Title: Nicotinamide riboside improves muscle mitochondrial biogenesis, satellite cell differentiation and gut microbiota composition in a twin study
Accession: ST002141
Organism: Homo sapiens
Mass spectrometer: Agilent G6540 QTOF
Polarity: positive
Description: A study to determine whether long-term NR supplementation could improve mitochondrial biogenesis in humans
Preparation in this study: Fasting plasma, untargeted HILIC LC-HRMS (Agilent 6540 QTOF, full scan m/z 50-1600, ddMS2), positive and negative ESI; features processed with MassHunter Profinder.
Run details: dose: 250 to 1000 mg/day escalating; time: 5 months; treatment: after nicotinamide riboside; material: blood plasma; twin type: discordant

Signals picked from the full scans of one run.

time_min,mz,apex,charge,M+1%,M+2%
0.80,338.342,1.3e4,1,24,5
0.80,340.249,1.1e4,1,21,-
0.80,228.196,3.7e3,1,21,-
0.81,284.295,3.1e3,-,-,-
0.82,153.066,5.9e4,1,8,-
0.82,328.249,3.1e4,1,18,-
0.82,438.379,4.9e3,-,-,-
0.82,408.368,3.0e3,-,-,-
0.82,452.394,2.8e3,-,-,-
0.83,316.249,1.9e5,1,19,2
0.83,140.143,1.7e4,1,12,-
0.83,146.081,5.5e3,-,-,-
0.84,338.232,4.9e3,1,31,-
0.84,136.039,3.7e3,-,-,-
0.84,86.060,2.5e3,-,-,-
0.84,207.077,2.5e3,-,-,-
0.84,386.290,2.4e3,1,22,-
0.85,174.149,4.7e4,1,10,-
0.85,284.171,2.3e4,1,12,-
0.85,267.144,1.6e4,1,7,-
0.85,682.363,2.3e3,1,39,-
0.86,314.233,9.7e4,1,18,-
0.86,146.980,4.5e3,-,-,-
0.86,183.113,4.1e3,-,-,-
0.86,190.144,3.7e3,1,14,-
0.86,223.118,3.5e3,-,-,-
0.88,116.071,4.6e3,-,-,-
0.88,103.955,3.2e3,-,-,-
0.88,198.128,3.1e3,-,-,-
0.88,424.363,2.8e3,-,-,-
0.89,158.154,3.2e3,1,19,-
0.89,124.112,2.7e3,-,-,-
0.90,184.170,8.1e4,1,12,-
0.90,302.219,1.9e4,-,-,-
0.90,160.097,1.0e4,1,8,-
0.90,442.353,4.9e3,-,-,-
0.90,310.311,4.3e3,-,-,-
0.90,346.224,2.8e3,-,-,-
0.91,312.217,2.4e4,1,20,-
0.91,412.286,4.5e3,-,-,-
0.92,448.306,1.0e4,1,29,7
0.92,300.214,7.5e3,1,17,-
0.92,156.138,6.6e3,-,-,-
0.92,435.234,4.4e3,1,33,16
0.93,811.670,5.3e4,1,43,-
0.93,813.682,2.0e4,1,43,13
0.93,799.668,4.8e3,1,41,-
0.93,371.327,3.8e3,-,-,-
0.93,416.337,3.1e3,1,28,-
0.93,805.622,2.5e3,-,-,-
0.94,288.218,1.1e5,1,16,2
0.94,809.653,1.1e4,1,53,-
0.94,121.051,8.1e3,-,-,-
0.94,922.010,7.4e3,-,-,-
0.94,358.259,5.1e3,1,20,-
0.94,414.321,4.1e3,1,39,-
0.94,807.633,3.1e3,1,64,-
0.94,797.653,2.9e3,-,-,-
0.95,310.202,7.6e4,1,19,-
0.95,785.653,1.8e4,1,53,19
0.95,783.636,6.5e3,1,50,-
0.95,172.133,2.3e3,-,-,-
0.96,150.059,1.9e4,1,5,-
0.96,86.060,7.1e3,-,-,-
0.96,276.198,4.4e3,1,22,-
0.96,394.353,4.3e3,-,-,-
0.96,190.144,4.0e3,-,-,-
0.96,125.107,2.6e3,-,-,-
0.96,781.619,2.4e3,-,-,-
0.97,412.305,3.7e3,1,31,-
0.97,116.107,3.4e3,-,-,-
0.98,666.333,2.3e4,1,33,17
0.98,757.622,1.5e4,-,-,-
0.98,759.630,5.1e3,-,-,-
0.98,202.180,3.6e3,-,-,-
0.98,342.185,3.5e3,2,51,-
0.99,144.982,9.6e3,1,8,-
0.99,274.184,3.7e3,1,21,-
0.99,755.606,3.2e3,1,38,-
0.99,330.228,2.6e3,-,-,-
1.00,727.575,1.4e4,1,50,-
1.00,388.306,8.5e3,1,26,-
1.01,729.591,8.4e4,1,43,28
1.01,343.296,1.4e4,1,18,-
1.01,386.290,1.2e4,1,30,-
1.01,715.574,4.5e3,1,38,-
1.02,345.137,5.2e3,1,27,34
1.02,717.590,4.7e3,1,41,14
1.02,725.558,4.2e3,1,50,-
1.02,144.138,2.8e3,-,-,-
1.04,184.074,4.5e3,-,-,-
1.04,384.274,3.7e3,1,17,-
1.05,703.576,2.6e5,1,38,8
1.05,286.202,1.4e5,1,15,-
1.05,61.040,2.4e4,-,-,-
1.05,121.072,4.7e3,-,-,-
1.05,1404.125,3.4e3,1,79,77
1.05,699.544,2.5e3,1,55,-
1.06,701.561,2.3e5,1,39,-
1.06,180.065,3.0e3,-,-,-
1.07,689.559,2.2e4,1,43,10
1.07,418.208,3.3e3,1,17,-
1.08,687.544,4.2e3,1,45,-
1.09,675.544,9.0e4,1,38,9
1.09,402.213,4.8e3,-,-,-
1.10,673.528,4.0e4,1,40,-
1.11,661.528,4.0e3,1,34,9
1.12,360.275,9.7e3,1,23,-
1.12,142.123,5.9e3,1,17,-
1.12,220.118,5.4e3,1,17,-
1.12,496.420,2.4e3,-,-,-
1.13,647.512,1.1e4,1,36,9
1.13,120.065,7.2e3,-,-,-
1.13,450.321,7.1e3,1,23,-
1.13,432.311,5.7e3,1,33,-
1.13,494.357,3.4e3,1,29,-
1.14,358.259,6.0e3,1,25,-
1.15,139.050,1.3e4,1,6,-
1.15,284.186,3.1e3,1,28,-
1.15,272.186,2.8e3,-,-,-
1.16,645.498,4.4e3,1,42,-
1.16,626.302,2.4e3,1,38,-
1.17,260.186,2.1e4,1,19,-
1.17,192.159,1.2e4,-,-,-
1.17,144.982,8.6e3,-,-,-
1.17,508.376,5.2e3,1,25,9
1.17,103.955,3.5e3,-,-,-
1.17,151.096,2.3e3,-,-,-
1.19,619.481,2.3e3,1,57,21
1.20,568.340,2.5e4,1,34,21
1.20,506.360,6.6e3,1,37,-
1.20,494.360,2.8e3,-,-,-
1.21,544.340,6.9e4,1,32,-
1.21,146.980,4.6e3,1,7,-
1.22,546.354,2.4e4,1,31,14
1.23,524.372,1.6e5,1,27,5
1.23,1047.731,2.6e3,1,44,15
1.24,480.345,5.1e4,1,28,5
1.24,1045.719,3.4e3,1,51,-
1.24,228.196,3.0e3,-,-,-
1.25,522.356,2.1e5,1,25,-
1.25,542.324,1.2e4,1,29,-
1.25,1043.702,2.9e3,1,63,-
1.26,585.373,2.4e3,-,-,-
1.27,510.356,9.8e3,1,34,5
1.27,592.470,3.7e3,1,35,-
1.27,118.123,3.1e3,-,-,-
1.27,717.555,2.3e3,1,42,-
1.28,520.341,3.9e5,1,27,-
1.28,1039.671,9.1e3,1,67,-
1.28,558.296,2.4e3,1,29,-
1.29,1015.673,2.1e4,1,55,28
1.30,332.244,3.8e4,1,24,-
1.30,534.296,4.0e3,1,25,-
1.30,552.401,3.9e3,1,29,-
1.31,496.341,7.0e5,1,25,4
1.31,991.674,3.0e4,1,49,15
1.31,518.324,1.3e4,1,35,-
1.31,572.370,7.7e3,1,38,11
1.31,478.329,3.4e3,1,26,-
1.32,568.341,1.7e5,1,32,21
1.32,550.387,1.5e4,1,28,-
1.32,1063.674,1.1e4,1,57,-
1.33,494.324,1.6e4,1,31,-
1.33,1111.670,4.9e3,1,72,46
1.33,538.387,3.6e3,1,40,-
1.34,544.341,3.9e5,1,28,-
1.34,1087.671,7.3e3,1,58,64
1.34,1019.702,5.0e3,1,53,18
1.34,566.321,3.1e3,1,53,-
1.35,158.104,4.4e3,-,-,-
1.35,1091.700,4.2e3,1,63,38
1.35,482.324,3.5e3,1,31,-
1.36,114.066,2.1e6,1,4,-
1.36,227.126,1.1e6,1,10,1
1.36,546.354,1.0e5,1,27,13
1.36,1067.702,1.9e4,1,58,50
1.36,86.071,1.0e4,-,-,-
1.37,524.371,7.5e5,1,28,5
1.37,302.196,4.7e3,1,22,-
1.37,526.431,3.7e3,-,-,-
1.37,59.060,3.5e3,-,-,-
1.38,1045.718,4.8e4,1,50,-
1.38,289.047,1.3e4,1,15,49
1.38,158.154,4.9e3,1,13,-
1.39,522.356,1.4e6,1,28,-
1.39,542.324,6.6e4,1,31,-
1.39,246.170,1.8e4,1,13,-
1.39,1065.687,1.3e4,1,62,-
1.40,1043.704,6.2e4,1,51,-
1.40,1063.673,9.5e3,1,54,-
1.40,560.310,2.4e3,1,38,-
1.41,510.357,6.9e4,1,24,4
1.41,468.309,1.0e4,1,32,-
1.41,682.328,6.2e3,1,27,10
1.41,1061.657,5.8e3,1,61,-
1.41,585.270,5.8e3,1,36,10
1.41,280.155,3.8e3,-,-,-
1.41,330.228,2.4e3,-,-,-
1.43,1039.677,2.1e5,1,55,-
1.43,1029.692,7.8e3,1,64,64
1.43,558.296,4.2e3,1,25,-
1.43,1104.604,2.6e3,1,59,-
1.44,520.341,2.8e6,1,27,-
1.44,502.330,3.9e3,1,25,-
1.44,1535.006,3.4e3,1,82,58
1.45,1015.676,3.8e5,1,53,22
1.45,1037.656,6.2e3,1,53,-
1.46,496.340,4.8e6,1,25,4
1.46,991.675,5.0e5,1,56,16
1.46,508.374,2.8e4,1,30,-
1.46,184.073,1.9e4,1,6,-
1.46,1003.702,5.2e3,1,63,69
1.46,1511.007,5.2e3,1,87,42
1.47,478.329,8.5e3,1,26,-
1.47,1487.005,5.3e3,1,75,38
1.47,125.000,4.6e3,-,-,-
1.47,258.110,2.5e3,-,-,-
1.48,518.323,6.6e4,1,25,-
1.48,1013.656,1.5e4,1,58,-
1.48,534.295,7.0e3,1,35,20
1.49,989.656,2.3e4,1,51,-
1.49,384.773,4.6e3,2,53,-
1.50,494.325,1.8e5,1,24,-
1.51,482.325,4.8e4,1,24,4
1.51,202.180,2.5e4,1,13,-
1.51,977.662,3.7e3,1,57,-
1.51,516.307,2.4e3,1,30,-
1.53,482.359,5.5e4,1,23,6
1.53,640.317,2.7e3,1,34,-
1.54,137.046,7.2e4,1,7,-
1.54,250.105,4.1e3,-,-,-
1.54,266.139,4.0e3,-,-,-
1.54,159.028,2.5e3,-,-,-
1.54,181.083,2.5e3,-,-,-
1.55,338.342,5.9e3,-,-,-
1.58,468.309,8.3e4,1,24,4
1.58,490.291,3.1e3,1,32,-
1.59,244.155,3.2e3,-,-,-
1.63,257.150,7.7e3,1,18,3
1.64,130.109,7.9e5,1,5,-
1.64,151.144,3.8e4,1,7,-
1.64,76.076,2.8e4,1,4,-
1.64,60.055,1.6e4,-,-,-
1.64,166.073,8.7e3,1,10,-
1.64,113.082,4.2e3,-,-,-
1.64,279.132,3.3e3,-,-,-
1.65,258.109,3.6e3,1,17,-
1.65,112.050,3.0e3,-,-,-
1.68,304.212,4.5e4,1,18,3
1.68,466.329,2.4e3,-,-,-
1.70,143.118,2.4e3,-,-,-
1.72,232.155,3.8e4,1,12,-
1.72,181.053,3.9e3,1,9,-
1.72,464.313,2.5e3,1,29,-
1.73,485.359,2.6e3,1,29,-
1.74,243.184,7.4e3,2,33,-
1.74,526.293,4.3e3,1,38,22
1.76,502.293,4.3e3,1,36,-
1.78,160.076,2.2e4,1,11,-
1.78,177.102,1.9e4,1,11,-
1.81,438.297,3.3e3,1,27,-
1.82,480.310,2.7e3,1,27,-
1.86,312.131,4.1e3,-,-,-
1.88,478.293,3.7e3,1,34,-
1.89,243.135,1.0e4,1,13,-
1.89,271.093,6.5e3,1,13,-
1.89,265.115,4.0e3,1,18,-
1.90,540.367,2.7e3,1,28,-
1.91,265.117,3.0e3,-,-,-
1.93,240.103,3.4e3,1,23,-
1.93,228.196,2.6e3,-,-,-
1.93,626.300,2.5e3,1,36,-
1.96,192.106,4.1e3,-,-,-
1.96,313.155,2.3e3,-,-,-
1.99,526.293,3.0e4,1,30,13
1.99,548.274,8.0e3,1,38,12
2.00,146.980,5.1e3,-,-,-
2.02,243.134,5.2e3,-,-,-
2.02,352.166,3.9e3,1,21,-
2.03,502.293,2.7e4,1,31,-
2.03,524.275,7.4e3,1,28,-
2.05,512.335,1.3e4,1,31,7
2.06,482.324,6.4e3,1,28,8
2.06,504.305,4.7e3,1,32,-
2.09,480.309,1.3e4,1,24,-
2.10,265.119,9.8e4,1,13,2
2.10,287.101,3.9e4,1,14,2
2.10,309.156,1.5e4,-,-,-
2.10,303.074,5.2e3,1,17,-
2.10,551.211,4.9e3,1,27,-
2.10,130.050,3.9e3,1,9,-
2.16,478.293,2.5e4,1,24,-
2.16,500.275,7.7e3,1,28,-
2.19,103.955,3.1e3,-,-,-
2.19,144.102,2.5e3,-,-,-
2.21,454.293,7.8e3,1,25,5
2.22,476.275,3.7e3,1,37,-
2.24,130.061,2.9e3,-,-,-
2.25,160.133,5.6e4,1,8,-
2.26,218.139,4.3e4,1,11,2
2.26,310.311,3.8e3,-,-,-
2.34,466.298,2.9e3,1,35,15
2.35,284.295,2.8e3,-,-,-
2.36,663.454,2.4e3,-,-,-
2.39,137.071,1.6e4,1,9,-
2.58,160.133,4.5e3,-,-,-
2.59,276.183,4.3e3,1,13,-
2.76,121.051,8.8e3,-,-,-
2.93,118.086,5.0e3,-,-,-
3.04,197.129,3.0e3,-,-,-
3.09,150.113,2.4e3,-,-,-
3.10,144.982,8.9e3,-,-,-
3.14,84.911,2.7e3,-,-,-
3.21,145.049,2.9e3,1,12,-
3.22,204.124,8.9e5,1,10,1
3.22,85.028,3.0e3,-,-,-
3.28,242.079,3.1e3,-,-,-
3.29,544.728,3.6e3,-,-,-
3.30,878.573,3.6e3,-,-,-
3.30,710.652,3.0e3,-,-,-
3.30,712.649,2.4e3,-,-,-
3.31,962.534,3.0e3,1,41,99
3.31,1048.494,3.0e3,-,-,-
3.31,1132.456,2.7e3,1,41,45
3.31,796.610,2.6e3,-,-,-
3.32,542.730,5.5e3,-,-,-
3.32,626.690,3.4e3,1,13,-
3.32,1216.416,2.5e3,-,-,-
3.33,880.572,3.2e3,-,-,-
3.34,79.990,4.2e4,1,3,10
3.34,122.924,4.0e4,-,-,-
3.34,290.847,1.5e4,1,5,28
3.34,206.886,1.3e4,-,-,-
3.34,458.768,5.0e3,-,-,-
3.34,208.884,2.5e3,-,-,-
3.34,459.307,2.3e3,1,20,18
3.35,124.923,6.0e3,-,-,-
3.36,794.611,2.9e3,1,17,-
3.36,1046.495,2.7e3,-,-,-
3.40,158.118,3.6e3,-,-,-
3.42,121.051,3.6e3,-,-,-
3.42,376.298,2.5e3,-,-,-
3.43,112.896,2.2e4,-,-,-
3.43,114.893,1.1e4,-,-,-
3.43,262.759,3.6e3,-,-,-
3.43,336.691,3.0e3,-,-,-
3.43,186.829,3.0e3,-,-,-
3.43,260.762,2.9e3,-,-,-
3.43,188.826,2.9e3,-,-,-
3.53,338.342,4.2e4,1,23,4
3.54,922.010,3.9e3,1,27,9
3.58,382.379,5.9e3,-,-,-
3.59,146.118,2.9e4,1,10,-
3.68,424.363,2.4e3,-,-,-
3.70,452.395,2.6e3,-,-,-
3.71,526.431,3.1e3,-,-,-
3.74,284.295,2.5e3,-,-,-
3.77,394.353,3.9e3,1,35,-
3.79,132.102,5.0e3,1,13,-
3.79,164.074,3.0e3,-,-,-
3.80,262.165,3.5e3,1,24,-
3.85,482.405,4.1e3,1,35,9
3.87,144.102,2.4e4,1,9,-
3.87,310.311,3.0e3,-,-,-
3.93,438.379,4.5e3,-,-,-
3.95,130.159,3.3e3,-,-,-
3.95,468.389,2.3e3,-,-,-
3.99,198.128,2.9e3,-,-,-
4.06,59.073,9.1e3,1,7,-
4.06,162.124,8.1e3,1,12,-
4.07,118.086,1.5e6,1,5,1
4.07,235.166,1.7e4,1,13,3
4.07,58.065,5.8e3,-,-,-
4.07,176.140,5.8e3,1,11,-
4.07,156.042,4.9e3,1,8,-
4.08,140.068,3.3e3,1,15,-
4.16,146.980,3.3e3,-,-,-
4.18,103.955,2.4e3,-,-,-
4.19,125.107,2.4e3,-,-,-
4.22,130.086,1.9e4,1,8,-
4.25,166.087,3.3e5,1,9,1
4.25,120.081,5.3e4,1,10,-
4.27,228.197,2.4e3,-,-,-
4.32,132.102,4.1e5,1,7,1
4.32,86.096,7.2e4,1,6,-
4.32,186.113,4.9e3,1,18,-
4.34,202.119,2.7e3,1,14,-
4.36,205.098,3.3e5,1,12,1
4.36,188.071,9.4e4,1,12,1
4.36,243.053,9.1e3,1,11,-
4.36,159.092,7.4e3,1,13,-
4.36,146.060,6.5e3,1,13,-
4.36,132.081,3.7e3,-,-,-
4.36,118.065,3.5e3,-,-,-
4.36,409.187,3.2e3,1,32,-
4.36,144.081,3.0e3,-,-,-
4.36,143.073,2.5e3,-,-,-
4.36,249.061,2.4e3,-,-,-
4.37,209.092,1.9e4,1,11,-
